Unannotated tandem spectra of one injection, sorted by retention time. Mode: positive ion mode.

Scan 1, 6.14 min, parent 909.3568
peak_mz:
101.077, 236.989, 299.743, 398.273, 436.291, 437.193, 437.259, 438.201, 438.257, 439.199, 453.155, 482.753, 490.134, 491.132, 491.281, 492.151, 493.111, 493.334, 495.154, 495.227, 496.149, 499.163, 500.097, 500.163, 535.164, 577.513, 578.541, 867.406
Intensity:
6, 4, 5, 4, 4, 100, 5, 23, 4, 9, 5, 4, 6, 8, 5, 5, 6, 5, 13, 5, 6, 21, 5, 11, 4, 4, 4, 4

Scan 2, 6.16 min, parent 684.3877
peak_mz:
129.105, 162.042, 199.803, 211.990, 213.239, 222.887, 237.066, 240.195, 255.042, 268.168, 269.181, 270.185, 270.246, 271.189, 272.171, 296.993, 333.377, 437.196, 438.194, 439.219, 512.126, 518.615, 521.144, 527.001, 530.356, 535.118, 542.385, 645.166
Intensity:
14, 10, 10, 13, 11, 11, 11, 12, 10, 29, 10, 100, 14, 37, 14, 11, 11, 59, 26, 15, 13, 16, 11, 13, 11, 10, 11, 12

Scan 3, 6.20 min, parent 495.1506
peak_mz:
50.932, 57.025, 82.941, 87.018, 124.995, 160.054, 176.060, 184.074, 185.073, 202.096, 277.082, 281.177, 285.201, 292.016, 303.115, 304.123, 310.850, 319.212, 322.274, 331.018, 332.963, 397.045, 437.195, 438.193, 439.211, 440.203, 477.239, 485.289
Intensity:
10, 11, 10, 13, 12, 9, 14, 62, 11, 10, 9, 7, 12, 9, 10, 8, 7, 9, 8, 9, 8, 10, 100, 38, 10, 9, 7, 9

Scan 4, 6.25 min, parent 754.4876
peak_mz:
98.918, 133.108, 175.033, 176.065, 184.072, 244.878, 280.954, 284.165, 293.168, 300.904, 301.111, 311.025, 316.727, 324.128, 435.100, 436.162, 437.194, 437.261, 438.197, 439.202, 440.265, 453.155, 454.162, 470.761, 516.765, 581.097, 636.641, 693.306
Intensity:
8, 7, 6, 7, 12, 7, 6, 8, 5, 6, 8, 6, 7, 5, 6, 7, 100, 7, 29, 14, 7, 5, 8, 7, 5, 6, 7, 5

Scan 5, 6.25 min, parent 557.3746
peak_mz:
106.067, 133.976, 138.969, 168.076, 172.074, 184.964, 199.182, 265.133, 269.041, 270.186, 271.187, 272.200, 273.208, 281.764, 284.179, 286.206, 287.202, 288.196, 288.249, 288.284, 289.200, 290.272, 291.224, 437.190, 453.193, 458.123, 458.234, 496.239
Intensity:
6, 5, 4, 6, 6, 5, 6, 7, 5, 100, 29, 71, 16, 4, 4, 4, 5, 99, 7, 5, 9, 5, 5, 7, 6, 5, 5, 5

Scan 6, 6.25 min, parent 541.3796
peak_mz:
124.997, 137.133, 173.788, 175.994, 180.100, 180.992, 184.074, 184.108, 186.085, 196.880, 223.047, 261.887, 269.854, 270.186, 270.251, 271.119, 271.189, 272.202, 272.961, 273.205, 276.983, 288.197, 300.211, 386.817, 430.906, 437.192, 438.188, 453.159
Intensity:
5, 6, 6, 5, 5, 5, 6, 5, 5, 4, 5, 6, 6, 100, 4, 5, 17, 82, 4, 16, 4, 11, 5, 4, 5, 6, 6, 4

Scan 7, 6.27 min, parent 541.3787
peak_mz:
119.082, 153.006, 159.009, 184.092, 185.077, 217.076, 229.123, 229.906, 257.249, 268.168, 268.934, 269.240, 270.184, 271.190, 272.200, 272.254, 273.207, 273.990, 274.217, 302.862, 328.235, 337.779, 339.297, 355.003, 357.149, 437.195, 438.197, 451.177
Intensity:
4, 5, 4, 7, 5, 5, 5, 5, 5, 4, 4, 6, 50, 28, 100, 6, 10, 6, 4, 4, 5, 5, 4, 5, 4, 4, 5, 4

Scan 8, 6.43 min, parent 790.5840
peak_mz:
86.098, 97.098, 98.105, 99.078, 101.061, 104.107, 117.091, 136.113, 137.121, 173.102, 184.073, 185.076, 192.934, 210.052, 233.173, 319.197, 337.107, 383.933, 423.339, 498.737, 529.029, 604.975, 605.545, 606.545, 647.217, 756.443, 786.585, 790.575
Intensity:
8, 8, 10, 9, 9, 11, 24, 10, 9, 10, 100, 9, 10, 9, 17, 9, 10, 11, 11, 9, 10, 9, 29, 23, 8, 9, 11, 11

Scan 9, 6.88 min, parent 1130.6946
peak_mz:
265.257, 339.287, 340.292, 419.254, 462.297, 480.309, 481.315, 482.316, 482.358, 483.361
Intensity:
3, 19, 7, 4, 15, 100, 26, 6, 13, 3

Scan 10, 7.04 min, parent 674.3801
peak_mz:
111.107, 120.001, 127.033, 184.072, 206.992, 211.137, 242.294, 257.090, 257.125, 259.259, 262.077, 286.196, 315.107, 326.229, 381.264, 393.105, 414.029, 423.269, 453.193, 456.342, 467.209, 503.235, 503.261, 511.334, 527.234, 527.324, 528.343, 674.378
Intensity:
36, 34, 31, 28, 35, 37, 32, 33, 30, 34, 30, 28, 66, 32, 100, 26, 34, 26, 27, 24, 30, 42, 27, 32, 32, 28, 33, 95

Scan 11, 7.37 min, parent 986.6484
peak_mz:
144.065, 155.020, 204.114, 216.061, 306.116, 307.223, 311.310, 312.356, 341.305, 342.310, 343.315, 369.057, 421.272, 464.317, 465.316, 480.742, 482.324, 483.327, 484.332, 504.304, 504.358, 505.307, 549.307
Intensity:
4, 3, 3, 5, 4, 3, 5, 3, 51, 11, 5, 4, 4, 15, 18, 3, 100, 36, 9, 28, 4, 6, 4

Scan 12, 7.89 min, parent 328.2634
peak_mz:
57.904, 93.979, 95.087, 109.098, 119.080, 124.070, 131.847, 136.116, 148.099, 159.066, 159.120, 160.077, 165.110, 172.089, 173.084, 184.071, 186.090, 193.066, 221.024, 239.108, 274.132, 302.690, 311.278, 326.251, 326.375, 328.265
Intensity:
9, 10, 12, 16, 14, 15, 6, 11, 12, 24, 10, 12, 15, 12, 12, 14, 15, 10, 16, 13, 6, 18, 14, 13, 22, 100

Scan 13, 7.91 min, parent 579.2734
peak_mz:
81.067, 91.052, 120.078, 121.100, 137.152, 147.041, 186.104, 187.108, 193.924, 197.131, 198.095, 205.080, 233.111, 257.199, 264.263, 271.132, 382.198, 390.320, 395.342, 403.248, 438.757, 439.461, 561.259, 561.292, 575.409, 576.421, 577.571, 579.273
Intensity:
14, 11, 12, 10, 15, 9, 9, 14, 12, 10, 14, 10, 10, 10, 10, 10, 11, 9, 10, 11, 9, 10, 14, 9, 8, 15, 10, 100

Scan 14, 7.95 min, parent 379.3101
peak_mz:
121.099, 124.998, 130.128, 136.123, 136.933, 153.124, 171.116, 182.084, 183.085, 184.073, 184.132, 187.016, 195.090, 197.101, 203.112, 205.089, 209.099, 211.131, 218.126, 223.130, 237.130, 261.112, 263.011, 264.273, 326.089, 339.185, 360.183, 379.312
Intensity:
8, 8, 7, 6, 7, 6, 6, 11, 6, 6, 6, 6, 9, 7, 7, 7, 8, 6, 7, 6, 6, 7, 7, 7, 6, 8, 8, 100

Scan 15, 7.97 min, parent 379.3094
peak_mz:
66.078, 74.975, 89.054, 95.086, 97.066, 102.926, 119.091, 125.000, 131.077, 135.114, 136.120, 149.104, 159.077, 175.143, 177.162, 182.082, 182.112, 192.958, 195.091, 199.121, 201.165, 204.108, 215.176, 246.227, 264.256, 351.264, 367.257, 379.311
Intensity:
7, 6, 7, 6, 9, 7, 6, 8, 6, 8, 6, 7, 6, 6, 8, 14, 8, 8, 11, 9, 6, 6, 6, 7, 7, 6, 6, 100

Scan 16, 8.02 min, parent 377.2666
peak_mz:
89.060, 93.066, 107.083, 124.998, 131.088, 135.120, 182.090, 183.087, 184.121, 185.131, 200.165, 209.101, 248.140, 250.107, 256.001, 257.113, 277.142, 310.980, 329.191, 359.335, 377.263
Intensity:
62, 56, 50, 40, 45, 78, 100, 34, 39, 47, 44, 36, 44, 44, 33, 29, 60, 44, 20, 34, 60

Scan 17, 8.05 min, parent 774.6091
peak_mz:
86.093, 124.998, 140.073, 183.817, 184.074, 185.075, 195.002, 204.094, 221.139, 223.139, 224.105, 247.248, 391.370, 468.353, 512.464, 515.199, 519.100, 534.420, 575.559, 592.564, 631.544, 634.572, 661.615, 678.609, 725.542, 759.591, 772.529, 772.619
Intensity:
10, 11, 5, 6, 100, 12, 5, 7, 6, 6, 7, 6, 6, 7, 5, 5, 6, 5, 7, 5, 5, 7, 5, 5, 5, 7, 8, 12

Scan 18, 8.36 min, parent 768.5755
peak_mz:
87.998, 124.998, 137.133, 138.057, 146.979, 164.010, 168.980, 184.072, 195.001, 247.255, 340.056, 341.305, 363.170, 413.124, 443.212, 577.519, 578.523, 601.515, 623.247, 625.515, 626.527, 627.532, 631.575, 708.504, 709.512, 710.502, 710.533, 734.594
Intensity:
11, 11, 13, 12, 17, 12, 13, 100, 19, 12, 10, 12, 22, 12, 11, 24, 20, 11, 11, 17, 15, 22, 15, 11, 16, 12, 11, 11

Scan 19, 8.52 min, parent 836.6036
peak_mz:
83.961, 125.875, 130.048, 151.956, 184.073, 185.077, 186.076, 239.244, 249.159, 283.030, 299.062, 519.467, 527.165, 562.512, 564.900, 575.496, 577.514, 619.515, 622.571, 623.082, 650.588, 718.501, 719.518, 775.524, 782.575, 801.567, 820.600, 836.607
Intensity:
5, 5, 4, 4, 100, 12, 14, 4, 5, 4, 4, 4, 4, 4, 5, 9, 11, 4, 4, 4, 4, 8, 5, 6, 5, 5, 4, 10

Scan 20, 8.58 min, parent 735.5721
peak_mz:
55.924, 84.089, 120.963, 120.981, 123.109, 124.864, 128.149, 146.976, 164.006, 184.073, 185.078, 186.079, 190.059, 216.105, 260.201, 323.266, 366.389, 379.281, 380.286, 381.292, 576.508, 591.566, 599.492, 695.469, 697.464, 716.453
Intensity:
3, 4, 3, 4, 3, 4, 3, 3, 11, 100, 7, 3, 3, 4, 4, 3, 4, 61, 15, 4, 3, 4, 5, 3, 5, 3

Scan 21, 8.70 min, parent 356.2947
peak_mz:
91.054, 93.076, 97.043, 104.055, 134.151, 145.099, 159.067, 159.091, 160.067, 171.113, 172.073, 173.084, 184.070, 187.076, 187.100, 187.119, 196.172, 198.090, 228.132, 242.146, 254.106, 256.173, 258.137, 277.145, 295.163, 334.209, 354.726, 356.296
Intensity:
14, 8, 5, 8, 5, 7, 23, 7, 8, 8, 17, 5, 9, 9, 6, 9, 6, 8, 8, 7, 7, 11, 7, 7, 8, 5, 7, 100

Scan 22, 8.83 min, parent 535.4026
peak_mz:
97.061, 109.101, 124.081, 133.086, 150.087, 155.014, 171.118, 178.108, 184.073, 198.051, 216.069, 221.773, 279.231, 282.279, 289.238, 327.225, 337.268, 344.270, 383.198, 397.368, 397.453, 398.373, 419.345, 463.283, 477.343, 521.436, 532.354, 533.345
Intensity:
10, 13, 16, 23, 12, 10, 12, 12, 14, 12, 18, 15, 12, 12, 15, 14, 10, 15, 13, 100, 11, 30, 11, 10, 12, 10, 11, 13

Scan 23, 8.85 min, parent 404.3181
peak_mz:
96.086, 104.101, 112.075, 120.077, 121.084, 125.000, 132.055, 166.087, 173.132, 182.081, 184.075, 184.108, 184.132, 196.161, 199.140, 203.098, 257.218, 259.243, 264.268, 270.880, 271.987, 272.158, 285.024, 329.216, 329.321, 343.112, 389.394, 402.427
Intensity:
23, 31, 33, 58, 45, 60, 24, 27, 26, 26, 100, 29, 22, 20, 20, 22, 34, 24, 32, 21, 25, 21, 29, 24, 28, 26, 32, 26

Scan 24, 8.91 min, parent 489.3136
peak_mz:
47.049, 82.061, 145.083, 149.022, 151.021, 157.090, 194.101, 199.054, 201.045, 210.182, 230.196, 239.235, 283.117, 306.242, 327.283, 342.226, 363.173, 371.357, 387.228, 389.183, 402.239, 443.312, 452.322, 453.372, 473.370, 487.276, 487.316, 489.317
Intensity:
8, 9, 9, 10, 8, 9, 9, 7, 8, 8, 7, 8, 9, 9, 6, 9, 8, 6, 8, 7, 7, 11, 8, 8, 7, 8, 7, 100

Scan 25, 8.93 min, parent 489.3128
peak_mz:
104.071, 120.082, 143.062, 150.138, 184.073, 205.126, 210.121, 216.277, 217.231, 222.848, 227.124, 234.143, 303.243, 307.113, 318.286, 330.288, 347.274, 360.262, 363.170, 380.288, 413.341, 418.250, 426.334, 430.960, 435.320, 471.412, 471.460, 489.312
Intensity:
6, 7, 6, 6, 7, 5, 6, 5, 5, 5, 7, 7, 6, 5, 5, 5, 7, 5, 6, 5, 5, 6, 5, 5, 5, 6, 6, 100

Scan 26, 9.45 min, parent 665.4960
peak_mz:
107.088, 111.040, 113.136, 133.085, 140.066, 175.146, 201.115, 234.000, 240.103, 253.299, 261.138, 264.264, 265.274, 270.184, 282.286, 310.315, 353.237, 354.237, 470.378, 495.265, 522.521, 551.329, 552.326, 553.334, 617.948, 656.587, 663.493, 665.496
Intensity:
8, 8, 10, 11, 8, 8, 7, 9, 9, 8, 9, 10, 9, 9, 8, 9, 16, 16, 9, 8, 16, 9, 8, 9, 9, 11, 10, 100

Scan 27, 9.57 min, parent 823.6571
peak_mz:
58.003, 95.081, 104.103, 105.110, 184.073, 185.069, 191.873, 274.050, 309.185, 325.017, 421.330, 423.324, 424.324, 441.339, 442.342, 443.346, 464.343, 520.211, 579.536, 579.570, 626.584, 681.493, 687.682, 712.740, 762.500, 763.493, 766.631, 820.567
Intensity:
7, 9, 6, 7, 54, 12, 9, 7, 8, 7, 12, 100, 27, 13, 13, 10, 11, 7, 11, 6, 7, 7, 7, 7, 13, 7, 7, 9

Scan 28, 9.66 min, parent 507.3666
peak_mz:
101.069, 128.110, 132.099, 152.005, 159.080, 184.084, 195.105, 196.106, 211.091, 212.097, 214.070, 221.163, 227.019, 260.159, 282.278, 296.261, 314.274, 348.160, 362.303, 375.212, 378.341, 466.377, 489.366, 489.397, 491.092, 493.478, 505.397, 507.366
Intensity:
13, 17, 21, 21, 16, 16, 16, 18, 18, 18, 17, 12, 12, 18, 14, 13, 13, 13, 17, 15, 15, 17, 15, 13, 12, 15, 14, 100

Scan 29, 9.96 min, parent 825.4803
peak_mz:
74.076, 86.094, 98.058, 104.104, 108.088, 162.848, 184.073, 186.080, 193.128, 206.055, 231.163, 263.231, 264.268, 279.118, 283.995, 296.285, 305.293, 305.980, 306.984, 307.989, 526.164, 618.512, 631.622, 687.616, 723.532, 762.499, 822.647, 825.479
Intensity:
7, 10, 7, 9, 8, 9, 100, 7, 8, 14, 7, 7, 12, 7, 7, 7, 7, 52, 13, 8, 8, 7, 7, 9, 8, 13, 7, 23

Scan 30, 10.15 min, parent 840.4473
peak_mz:
89.062, 95.087, 117.088, 146.986, 160.983, 173.121, 174.122, 184.072, 185.075, 217.146, 227.913, 261.112, 339.161, 484.147, 521.376, 525.332, 573.484, 644.490, 655.497, 657.494, 721.464, 776.547, 780.555, 781.555, 804.426, 836.649, 837.612, 837.656
Intensity:
16, 12, 12, 12, 17, 14, 12, 100, 14, 12, 13, 12, 13, 15, 11, 13, 12, 12, 11, 12, 12, 13, 26, 14, 13, 11, 12, 17

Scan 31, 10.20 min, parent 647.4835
peak_mz:
83.082, 91.048, 135.116, 157.125, 214.186, 227.126, 259.217, 264.273, 276.199, 295.180, 308.015, 309.209, 313.276, 335.221, 345.037, 352.260, 365.355, 375.162, 387.283, 389.229, 391.245, 499.861, 583.591, 591.271, 613.670, 644.462, 645.468, 647.484
Intensity:
11, 9, 9, 7, 11, 9, 8, 13, 7, 8, 8, 7, 8, 15, 10, 8, 8, 10, 8, 9, 18, 8, 8, 9, 8, 11, 20, 100

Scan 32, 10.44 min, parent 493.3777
peak_mz:
135.930, 181.083, 184.975, 187.119, 195.091, 196.100, 208.895, 253.043, 272.138, 298.289, 309.106, 311.124, 363.178, 363.795, 365.165, 394.380, 405.326, 406.327, 407.338, 427.324, 433.322, 434.325, 435.332, 451.334, 451.386, 452.331, 454.339, 493.375
Intensity:
10, 9, 11, 10, 16, 10, 10, 18, 9, 11, 31, 14, 11, 10, 46, 12, 100, 34, 9, 12, 70, 27, 14, 65, 10, 32, 12, 12

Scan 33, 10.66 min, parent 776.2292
peak_mz:
87.042, 91.052, 119.082, 125.002, 146.981, 149.047, 163.160, 178.116, 184.074, 281.052, 285.010, 297.083, 299.065, 300.065, 355.069, 356.068, 357.067, 359.027, 371.100, 385.271, 429.082, 446.106, 520.129, 575.500, 575.576, 612.169, 721.478, 773.627
Intensity:
9, 10, 9, 8, 19, 9, 8, 9, 100, 9, 21, 24, 23, 13, 28, 13, 11, 10, 16, 8, 17, 8, 8, 24, 8, 9, 8, 9

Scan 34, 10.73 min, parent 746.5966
peak_mz:
86.097, 125.000, 135.097, 184.073, 203.124, 235.214, 265.257, 310.304, 319.258, 323.302, 339.300, 340.290, 364.303, 367.752, 372.253, 386.270, 463.225, 482.318, 492.242, 509.376, 513.395, 576.501, 603.530, 604.534, 605.551, 606.482, 606.557, 617.509
Intensity:
19, 10, 13, 100, 11, 10, 9, 9, 11, 10, 13, 9, 13, 12, 10, 13, 10, 10, 9, 10, 9, 9, 30, 10, 36, 11, 18, 11

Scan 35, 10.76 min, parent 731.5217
peak_mz:
79.051, 99.080, 101.097, 117.088, 133.087, 153.173, 157.120, 158.125, 177.127, 184.074, 185.081, 206.139, 243.170, 250.141, 280.267, 290.191, 325.238, 340.297, 411.286, 429.271, 488.328, 510.332, 589.516, 590.515, 591.531, 615.504, 687.382, 731.528
Intensity:
14, 17, 15, 13, 13, 15, 25, 21, 16, 29, 23, 39, 13, 14, 14, 14, 17, 14, 14, 13, 13, 13, 100, 60, 21, 14, 13, 20

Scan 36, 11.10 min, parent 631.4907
peak_mz:
106.962, 119.877, 133.083, 163.111, 165.047, 169.204, 177.110, 251.143, 257.141, 258.325, 259.243, 260.156, 261.218, 264.276, 275.196, 281.240, 291.192, 325.300, 327.199, 353.967, 367.402, 385.122, 574.494, 591.387, 611.510, 628.540, 629.476, 631.493
Intensity:
10, 10, 17, 10, 11, 10, 13, 13, 10, 13, 12, 13, 10, 11, 10, 10, 12, 16, 12, 10, 11, 11, 10, 12, 12, 10, 72, 100

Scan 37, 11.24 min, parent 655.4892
peak_mz:
95.083, 114.100, 171.136, 177.113, 242.935, 243.214, 244.219, 261.216, 264.282, 275.196, 277.211, 278.171, 286.293, 319.213, 335.255, 340.319, 352.281, 373.246, 375.242, 381.223, 398.301, 426.292, 426.999, 525.468, 589.443, 617.509, 652.575, 655.485
Intensity:
14, 15, 14, 15, 17, 13, 17, 13, 15, 15, 14, 14, 13, 16, 19, 13, 15, 18, 13, 15, 13, 16, 13, 13, 13, 13, 15, 100

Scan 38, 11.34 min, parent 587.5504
peak_mz:
103.039, 117.098, 162.133, 171.067, 184.076, 233.177, 278.216, 283.262, 286.173, 288.208, 312.160, 326.298, 326.988, 331.232, 336.371, 355.165, 392.989, 431.337, 434.377, 466.446, 532.470, 544.356, 545.451, 547.826, 560.357, 571.279, 572.610, 587.551
Intensity:
12, 13, 11, 14, 9, 7, 9, 8, 6, 8, 9, 8, 8, 6, 9, 7, 10, 7, 9, 7, 9, 10, 7, 10, 7, 6, 6, 100

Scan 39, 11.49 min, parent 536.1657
peak_mz:
149.045, 167.055, 177.091, 197.095, 207.032, 225.040, 239.097, 249.046, 256.271, 262.256, 266.012, 281.050, 281.297, 282.281, 283.283, 283.355, 299.064, 300.060, 300.311, 301.063, 341.016, 344.979, 345.973, 359.026, 361.028, 415.035, 416.038, 421.199
Intensity:
42, 17, 10, 11, 11, 23, 15, 10, 16, 11, 11, 68, 14, 63, 18, 10, 100, 25, 12, 27, 29, 20, 22, 22, 11, 11, 25, 11

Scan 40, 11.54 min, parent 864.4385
peak_mz:
83.046, 99.045, 119.084, 120.086, 190.016, 200.115, 203.107, 260.169, 383.350, 388.184, 415.221, 423.455, 427.254, 428.254, 429.256, 430.250, 457.244, 539.289, 575.309, 577.310, 587.099, 657.332, 660.680, 725.564, 796.585, 845.455, 862.607, 864.438
Intensity:
10, 11, 20, 15, 10, 11, 10, 12, 10, 9, 16, 9, 15, 10, 27, 17, 12, 10, 14, 10, 9, 9, 10, 12, 11, 13, 15, 100

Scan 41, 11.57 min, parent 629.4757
peak_mz:
95.083, 109.099, 113.092, 121.099, 133.106, 137.129, 138.129, 158.116, 203.178, 223.166, 240.238, 279.229, 309.035, 313.272, 314.288, 315.290, 317.218, 319.222, 337.275, 340.320, 351.257, 367.227, 375.241, 462.235, 488.321, 519.975, 575.548, 629.477
Intensity:
25, 22, 22, 25, 30, 26, 27, 31, 21, 23, 21, 25, 27, 54, 22, 33, 22, 27, 27, 27, 25, 22, 23, 34, 23, 27, 27, 100

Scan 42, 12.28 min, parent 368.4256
peak_mz:
93.068, 109.096, 131.084, 135.081, 162.997, 165.108, 172.087, 177.217, 184.883, 186.055, 195.013, 203.203, 228.096, 257.228, 271.162, 282.121, 295.167, 296.021, 309.178, 324.333, 326.186, 338.159, 341.310, 368.426
Intensity:
11, 10, 9, 11, 10, 9, 9, 5, 5, 11, 6, 11, 6, 7, 5, 9, 5, 6, 7, 10, 9, 7, 9, 100

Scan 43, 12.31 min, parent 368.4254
peak_mz:
77.039, 90.978, 123.080, 126.058, 162.072, 163.002, 176.063, 188.070, 199.107, 212.117, 215.089, 266.105, 269.165, 271.168, 284.185, 284.299, 309.122, 314.735, 321.243, 324.324, 325.330, 331.699, 366.180, 368.425
Intensity:
14, 14, 11, 17, 9, 10, 9, 14, 9, 11, 14, 13, 13, 14, 14, 8, 14, 6, 11, 28, 18, 9, 11, 100

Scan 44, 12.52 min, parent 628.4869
peak_mz:
115.086, 127.113, 141.129, 194.838, 288.015, 313.275, 318.261, 337.323, 338.108, 357.285, 369.222, 426.363, 445.147, 461.338, 511.475, 554.564, 560.504, 561.504, 562.512, 565.553, 575.505, 593.502, 594.520, 601.537, 607.629, 624.562, 626.536, 626.667
Intensity:
10, 6, 10, 9, 9, 16, 9, 10, 7, 6, 11, 7, 6, 6, 9, 10, 100, 37, 7, 6, 6, 7, 9, 6, 9, 6, 6, 8

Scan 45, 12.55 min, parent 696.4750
peak_mz:
115.073, 117.084, 122.986, 147.051, 158.014, 226.954, 252.272, 262.167, 309.286, 311.317, 343.220, 397.180, 398.156, 518.096, 554.466, 560.168, 560.408, 560.500, 561.506, 562.509, 574.481, 575.496, 605.505, 634.833, 643.558, 693.643, 694.633, 694.726
Intensity:
6, 5, 6, 5, 6, 5, 5, 5, 5, 5, 5, 6, 4, 5, 5, 6, 6, 100, 30, 17, 5, 5, 5, 6, 5, 5, 15, 5

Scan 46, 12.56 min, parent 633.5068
peak_mz:
83.048, 111.070, 163.000, 173.113, 176.058, 226.948, 252.278, 262.248, 284.269, 287.243, 308.301, 321.236, 337.278, 338.270, 341.302, 347.160, 411.203, 417.239, 560.511, 561.503, 562.505, 581.352, 599.503, 600.490, 630.558, 631.407, 631.602, 633.504
Intensity:
18, 17, 13, 18, 13, 12, 15, 12, 13, 15, 12, 17, 14, 12, 15, 12, 15, 12, 16, 22, 17, 16, 12, 12, 19, 13, 12, 100

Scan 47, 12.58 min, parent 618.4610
peak_mz:
80.944, 101.071, 102.123, 113.130, 115.080, 130.010, 177.054, 182.075, 261.171, 264.271, 269.222, 276.151, 283.262, 299.125, 357.090, 475.289, 490.257, 491.292, 503.184, 528.538, 540.006, 542.494, 560.504, 561.507, 603.556, 606.749, 615.491, 615.566
Intensity:
10, 9, 11, 8, 11, 8, 10, 9, 12, 8, 10, 8, 11, 9, 8, 10, 8, 9, 10, 8, 12, 8, 100, 22, 8, 8, 8, 18

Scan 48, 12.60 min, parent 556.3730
peak_mz:
121.064, 133.085, 160.032, 185.124, 192.030, 223.065, 227.205, 246.147, 260.160, 271.191, 292.214, 294.143, 295.167, 297.124, 311.296, 357.311, 374.970, 383.128, 411.284, 460.310, 488.330, 511.390, 512.410, 551.353, 553.465, 554.298, 554.572, 554.644
Intensity:
56, 57, 48, 55, 59, 62, 56, 54, 44, 57, 100, 55, 45, 52, 54, 52, 67, 66, 76, 57, 61, 43, 54, 43, 54, 59, 62, 74

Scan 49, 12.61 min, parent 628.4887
peak_mz:
87.042, 119.084, 140.834, 161.132, 213.161, 249.162, 263.233, 265.276, 295.884, 299.269, 313.280, 319.223, 347.252, 420.135, 509.422, 542.728, 559.904, 560.501, 560.610, 561.505, 561.608, 562.505, 562.555, 563.503, 564.508, 601.509, 625.507, 626.734
Intensity:
4, 5, 5, 4, 6, 5, 5, 6, 6, 5, 8, 4, 4, 4, 5, 4, 10, 100, 5, 64, 6, 16, 4, 6, 4, 4, 5, 5

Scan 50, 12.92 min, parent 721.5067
peak_mz:
81.068, 87.043, 95.083, 109.104, 111.113, 111.130, 135.117, 149.131, 162.997, 203.126, 248.240, 265.255, 282.278, 314.294, 383.334, 551.324, 552.325, 577.520, 578.524, 579.524, 607.394, 663.459, 666.503, 685.435, 685.534, 686.443, 719.723, 721.505
Intensity:
4, 4, 8, 4, 4, 4, 6, 3, 4, 7, 4, 7, 6, 4, 4, 11, 6, 37, 24, 7, 13, 9, 5, 100, 5, 7, 4, 10

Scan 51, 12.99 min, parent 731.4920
peak_mz:
140.966, 145.086, 177.109, 184.073, 197.857, 219.110, 251.133, 418.258, 436.329, 495.265, 551.305, 607.392, 608.387, 617.506, 618.513, 633.645, 663.449, 669.619, 685.436, 686.217, 686.331, 686.437, 687.442, 688.164, 688.444, 689.449, 725.484, 729.473
Intensity:
4, 4, 4, 9, 4, 4, 4, 5, 5, 6, 6, 7, 4, 7, 7, 4, 6, 4, 5, 4, 4, 91, 100, 4, 23, 5, 5, 5

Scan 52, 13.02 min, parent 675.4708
peak_mz:
80.947, 125.000, 191.014, 203.129, 219.207, 240.124, 269.256, 348.323, 381.297, 439.202, 478.074, 486.315, 495.262, 496.344, 516.354, 525.514, 546.225, 551.328, 569.359, 570.560, 600.583, 607.391, 617.596, 618.505, 661.562, 663.446, 664.451, 668.107
Intensity:
13, 10, 10, 9, 9, 9, 11, 9, 9, 15, 9, 10, 61, 9, 9, 9, 9, 76, 11, 10, 12, 100, 12, 18, 11, 63, 9, 10

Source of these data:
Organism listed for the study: Homo sapiens
Acquired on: maXis
Preparation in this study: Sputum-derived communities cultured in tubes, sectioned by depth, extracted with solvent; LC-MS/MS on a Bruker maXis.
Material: sputum culture section
Dataset: 3D WinCF Tubes
Keywords: cystic fibrosis
